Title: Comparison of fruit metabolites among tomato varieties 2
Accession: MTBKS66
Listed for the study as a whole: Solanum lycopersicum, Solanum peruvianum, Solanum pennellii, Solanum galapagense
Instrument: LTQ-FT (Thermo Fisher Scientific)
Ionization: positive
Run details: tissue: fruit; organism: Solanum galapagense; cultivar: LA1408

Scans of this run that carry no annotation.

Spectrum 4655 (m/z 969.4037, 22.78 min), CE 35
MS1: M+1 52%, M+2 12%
strong (>30%): 613.1309 775.1486 807.1606 937.1805
medium (5-30%): 645.1308 684.1290 814.2118 846.2885 919.0670
weak (<5%): 652.0843 757.1043

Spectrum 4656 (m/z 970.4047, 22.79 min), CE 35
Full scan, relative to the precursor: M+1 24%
strong (>30%): 614.2545 776.3113 808.2036 938.2955
medium (5-30%): 613.2565 645.2881 646.3234 685.2661 758.2540 775.5549 807.3689 815.1553 920.2612
weak (<5%): 902.2474

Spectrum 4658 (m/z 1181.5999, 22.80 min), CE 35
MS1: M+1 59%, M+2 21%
strong (>30%): 417.2269 1019.4117
medium (5-30%): 419.0399 543.2848 560.6900 579.1284 723.5505 725.4447 741.2040 867.0521 887.1969 898.8055 964.8660 1001.1721 1014.8679 1017.7147 1018.8069
weak (<5%): 435.3567 509.3820 1163.7981

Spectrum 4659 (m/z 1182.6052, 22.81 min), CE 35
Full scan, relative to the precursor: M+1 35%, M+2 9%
strong (>30%): 417.2182 579.2614 1019.3584
medium (5-30%): 399.3829 418.0779 490.0745 525.4832 543.3483 561.2692 563.5114 580.3871 581.3881 725.2280 741.1807 873.3690 887.1669 1017.8828 1035.2910 1130.4608 1145.1722 1164.4213
weak (<5%): 886.4941

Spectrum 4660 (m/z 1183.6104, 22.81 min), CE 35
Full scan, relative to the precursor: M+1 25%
strong (>30%): 691.4543 888.5410 1021.3217 1165.6417
medium (5-30%): 528.4572 1007.6199 1087.2996 1144.6027

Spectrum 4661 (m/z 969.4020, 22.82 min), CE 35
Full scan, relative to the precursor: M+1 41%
strong (>30%): 613.1990 645.2479 775.1426 807.3914 937.1705
medium (5-30%): 652.1143 806.7663 814.1545 846.2833 919.1807
weak (<5%): 684.0961 901.1160

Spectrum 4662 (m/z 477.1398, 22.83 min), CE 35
strong (>30%): 177.1181 338.9004 459.3206
medium (5-30%): 175.0697 179.1103 194.9590 271.2410 296.8452 309.0213 315.0771 334.0247 337.9744 355.9440 374.1322 375.2442 386.9810 388.1433 399.6535 412.7708 416.8366 424.2387 432.1798 439.1861 442.2738 449.2092 460.1937
weak (<5%): 176.0768 193.2295 361.1211 431.2363 462.0429

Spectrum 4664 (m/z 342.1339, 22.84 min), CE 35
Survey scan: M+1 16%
strong (>30%): 222.0695 325.0800
medium (5-30%): 205.1606 324.2306
weak (<5%): 204.1406

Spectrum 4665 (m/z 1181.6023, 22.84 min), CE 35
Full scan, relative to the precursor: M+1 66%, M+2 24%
strong (>30%): 417.3425 579.2831 1018.1968 1019.3462
medium (5-30%): 435.2761 471.0558 689.3798 711.4926 725.2062 764.0002 887.0155 999.5527 1049.5576 1054.6924 1121.2633 1156.6685 1162.8147
weak (<5%): 381.3774 581.5065 1017.2764

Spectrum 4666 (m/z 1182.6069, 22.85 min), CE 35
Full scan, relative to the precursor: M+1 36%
strong (>30%): 579.2606 580.1841 1019.4890 1020.3242
medium (5-30%): 394.1318 414.4117 418.2113 470.3799 471.4798 498.6565 543.1873 545.4557 564.0114 671.8903 690.0658 711.2119 840.5106 887.4694 1032.4706 1049.2927 1094.1494

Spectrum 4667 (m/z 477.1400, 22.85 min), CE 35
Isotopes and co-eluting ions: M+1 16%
strong (>30%): 177.0676 339.0785 459.1743
medium (5-30%): 145.0746 194.8401 211.0204 256.1725 315.3304 316.1093 321.0799 324.0525 330.3650 338.1415 348.2134 372.9087 387.0053 396.2969 433.4155 441.2088 448.7930 450.0526 458.5115 460.1268 461.2679 468.4406
weak (<5%): 252.1941 283.1642

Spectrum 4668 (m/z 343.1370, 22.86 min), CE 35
strong (>30%): 222.1419 223.1147 326.1054
medium (5-30%): 205.0876 206.1053 325.3665
weak (<5%): 284.2080

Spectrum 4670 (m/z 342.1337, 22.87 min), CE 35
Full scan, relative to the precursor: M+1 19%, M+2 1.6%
strong (>30%): 222.1021 325.1844
medium (5-30%): 205.1611 324.2256
weak (<5%): 204.1919

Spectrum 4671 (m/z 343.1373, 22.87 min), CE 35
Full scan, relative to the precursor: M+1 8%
strong (>30%): 222.0916 223.0666 326.1170
medium (5-30%): 205.1339 206.1015 325.2821
weak (<5%): 284.2582

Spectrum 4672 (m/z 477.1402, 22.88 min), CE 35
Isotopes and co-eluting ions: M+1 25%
strong (>30%): 177.1573 195.1361 338.2577 459.1008
medium (5-30%): 184.2184 209.2339 241.1721 257.0735 271.1694 284.1508 285.3172 299.1880 315.3246 339.1152 340.0147 345.1586 346.2054 347.2632 348.2937 350.2202 356.1856 363.2110 370.7379 381.4369 400.8522 413.2225 415.3776 428.2359 431.1224 433.1494 441.9871 444.9165 454.3288 460.1927 462.3070 469.2161

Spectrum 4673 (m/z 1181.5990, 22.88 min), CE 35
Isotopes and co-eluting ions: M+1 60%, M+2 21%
strong (>30%): 417.1078 810.7338 1019.3962 1049.3857
medium (5-30%): 419.2801 579.3448 725.1627 741.2411 886.9497 1001.5032 1015.3187 1091.3694 1122.1487 1145.1794 1164.0188

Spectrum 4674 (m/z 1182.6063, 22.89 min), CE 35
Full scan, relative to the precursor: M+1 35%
strong (>30%): 417.3849 1020.3760
medium (5-30%): 527.0708 562.3807 563.3735 579.0894 580.1989 726.2444 804.2615 858.2957 873.2711 875.4928 1013.3352 1019.1157 1049.6924 1124.3672 1146.2662 1149.4966 1163.8035 1164.4653

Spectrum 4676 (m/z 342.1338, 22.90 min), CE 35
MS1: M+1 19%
strong (>30%): 222.1164 325.1674
medium (5-30%): 205.1754
weak (<5%): 204.0860 324.2264

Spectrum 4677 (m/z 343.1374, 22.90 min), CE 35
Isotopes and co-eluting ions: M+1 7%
strong (>30%): 222.0515 223.0846 326.1393
medium (5-30%): 205.1316 206.0577 325.2956
weak (<5%): 147.0265 284.0995

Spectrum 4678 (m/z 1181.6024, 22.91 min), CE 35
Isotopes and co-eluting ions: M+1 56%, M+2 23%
strong (>30%): 417.2454 1019.4564 1106.4773 1163.1180
medium (5-30%): 382.1989 399.2222 413.2715 550.9788 579.4877 689.6533 708.6421 725.5458 811.5409 873.3488 917.5457 978.3212 1000.6180 1018.5229 1039.4237 1085.3867

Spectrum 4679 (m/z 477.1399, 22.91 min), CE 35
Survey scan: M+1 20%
strong (>30%): 177.1178 315.1965 338.8124 348.2159 412.6602 459.4214
medium (5-30%): 145.0614 175.1938 193.1627 195.1826 202.1422 204.1932 214.8610 229.2173 247.1242 249.1637 273.0333 282.3245 301.3372 303.2546 304.8223 308.1435 327.1616 347.0937 356.0032 364.3934 382.3210 386.3468 417.2780 423.2073 423.9781 432.9894 440.8657 446.2509 452.7658 458.8058

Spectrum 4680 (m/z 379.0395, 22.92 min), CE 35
strong (>30%): 310.9959
medium (5-30%): 309.9896

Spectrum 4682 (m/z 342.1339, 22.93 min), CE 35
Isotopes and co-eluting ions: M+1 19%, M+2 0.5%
strong (>30%): 222.0698 325.0469
medium (5-30%): 205.1148
weak (<5%): 147.0711 204.0860

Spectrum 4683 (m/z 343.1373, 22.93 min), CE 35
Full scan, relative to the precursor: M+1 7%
strong (>30%): 222.1115 223.0828 326.1186
medium (5-30%): 205.1318 206.0889 284.2349 325.2703
weak (<5%): 147.0646

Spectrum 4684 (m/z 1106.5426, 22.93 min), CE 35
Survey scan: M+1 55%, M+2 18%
strong (>30%): 488.4217 650.3524 812.4388 974.4342 1046.6226
medium (5-30%): 446.3671 470.3535 944.4121 1032.4979 1088.4514
weak (<5%): 399.2804 608.3871 932.3999

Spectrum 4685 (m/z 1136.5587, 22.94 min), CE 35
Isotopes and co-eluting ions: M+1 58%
strong (>30%): 1076.4183
medium (5-30%): 458.3954 1118.5597

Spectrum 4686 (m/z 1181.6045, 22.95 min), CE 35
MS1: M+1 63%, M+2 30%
strong (>30%): 417.4102 586.1855 1066.2778 1112.6816
medium (5-30%): 549.1521 579.2316 590.6883 725.3275 748.4812 927.1641 1019.5300 1049.0847 1084.2456 1163.6379 1164.6692

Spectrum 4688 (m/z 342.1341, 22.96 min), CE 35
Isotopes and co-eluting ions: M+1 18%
strong (>30%): 222.1197 325.1597
medium (5-30%): 205.1010
weak (<5%): 204.2357 324.3273

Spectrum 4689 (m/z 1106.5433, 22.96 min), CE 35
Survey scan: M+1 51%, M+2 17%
strong (>30%): 488.3102 650.4138 812.4049 974.3708
medium (5-30%): 446.3125 470.4366 944.4293 1032.3879 1046.4968
weak (<5%): 428.3031 782.3576 1088.3417

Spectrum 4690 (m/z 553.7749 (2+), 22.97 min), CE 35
strong (>30%): 541.9445 547.4465 575.4126 631.9377 676.4715 690.4843 691.4504
medium (5-30%): 305.0295 415.6530 425.8063 452.1667 457.0343 460.7037 466.3069 468.0233 481.3033 490.1215 508.6434 513.9055 519.7069 520.4482 528.0867 532.2109 533.4174 538.9291 593.4423 622.2836 632.7083 669.2094 677.5032 681.5912 692.3216 701.4852 732.7740 733.8235 747.2065

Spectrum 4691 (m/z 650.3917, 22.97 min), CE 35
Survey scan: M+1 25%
strong (>30%): 255.1916 608.4174
medium (5-30%): 273.3076 399.3750 435.2249 470.3179 488.3667 561.1536 590.3611 632.3538
weak (<5%): 428.3901

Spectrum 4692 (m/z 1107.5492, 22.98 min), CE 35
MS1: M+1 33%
strong (>30%): 488.3848 489.3872 650.3474 651.4462 813.4912 975.4014
medium (5-30%): 400.1723 428.4459 446.3632 470.3611 608.4741 812.3766 933.5089 944.3263 945.4701 974.4563 1032.4187 1033.5864 1046.5601 1047.5048 1065.6021 1089.5676
weak (<5%): 399.3642 783.2179

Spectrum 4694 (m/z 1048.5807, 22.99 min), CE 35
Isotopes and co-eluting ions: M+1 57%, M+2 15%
strong (>30%): 1030.4829

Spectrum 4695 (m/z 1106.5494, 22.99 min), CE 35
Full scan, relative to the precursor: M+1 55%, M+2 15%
strong (>30%): 488.3529 650.3771 812.3354 974.4521
medium (5-30%): 446.3059 470.3694 782.4345 944.3944 1032.6288 1046.4489
weak (<5%): 399.3918 428.3796 608.4781

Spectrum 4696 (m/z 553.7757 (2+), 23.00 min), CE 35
strong (>30%): 541.9315 631.9445 690.6432
medium (5-30%): 425.8357 451.4439 466.5490 468.2563 473.6592 481.4024 491.8714 494.9064 498.1742 519.8535 527.7795 533.0391 533.7277 535.2560 536.3863 538.2200 539.0502 547.4058 567.7086 575.3351 576.3145 583.4531 608.1807 621.5411 622.4935 633.1905 668.1428 676.2856 681.8145 701.7037 724.6172 733.2458 746.8089

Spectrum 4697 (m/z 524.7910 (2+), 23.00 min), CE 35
strong (>30%): 259.4531 271.9449 289.2421 359.1152 363.2649 392.1548 398.3881 406.0533 416.8127 432.4982 443.3409 481.3187 506.2520 507.3521 566.2383 641.6613 704.8123
medium (5-30%): 199.2094 241.0250 285.1401 343.3028 349.4464 359.9240 361.4865 372.9207 403.3076 460.2883 462.3729 463.2916 469.1308 492.2690 496.1711 497.1929 503.3255 741.3895 842.5620

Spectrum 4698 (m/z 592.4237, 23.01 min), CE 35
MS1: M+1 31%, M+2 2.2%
strong (>30%): 574.4346
medium (5-30%): 255.3037 575.4504

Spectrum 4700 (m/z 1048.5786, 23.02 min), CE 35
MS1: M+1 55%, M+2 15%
strong (>30%): 1030.4982

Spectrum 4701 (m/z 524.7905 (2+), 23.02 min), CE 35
strong (>30%): 236.2657 259.1102 297.2235 348.1203 383.4105 464.1319 465.2205 471.6579 479.9843 481.3605 492.2070 496.9733 504.4739 506.4197 507.3970 513.9720 658.1313 726.3450
medium (5-30%): 165.3629 184.2393 193.3174 209.2050 257.1895 273.2752 311.1887 324.2315 350.4579 402.5019 432.8109 463.4003 508.9250 629.5274 680.4561 692.2413 697.3157 787.7232

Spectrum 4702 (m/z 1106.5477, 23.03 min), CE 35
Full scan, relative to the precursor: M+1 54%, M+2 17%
strong (>30%): 488.3597 650.3676 812.4316 974.4004
medium (5-30%): 399.3598 446.4102 470.2555 944.3804 1046.3290
weak (<5%): 428.2682 608.4086 782.5270
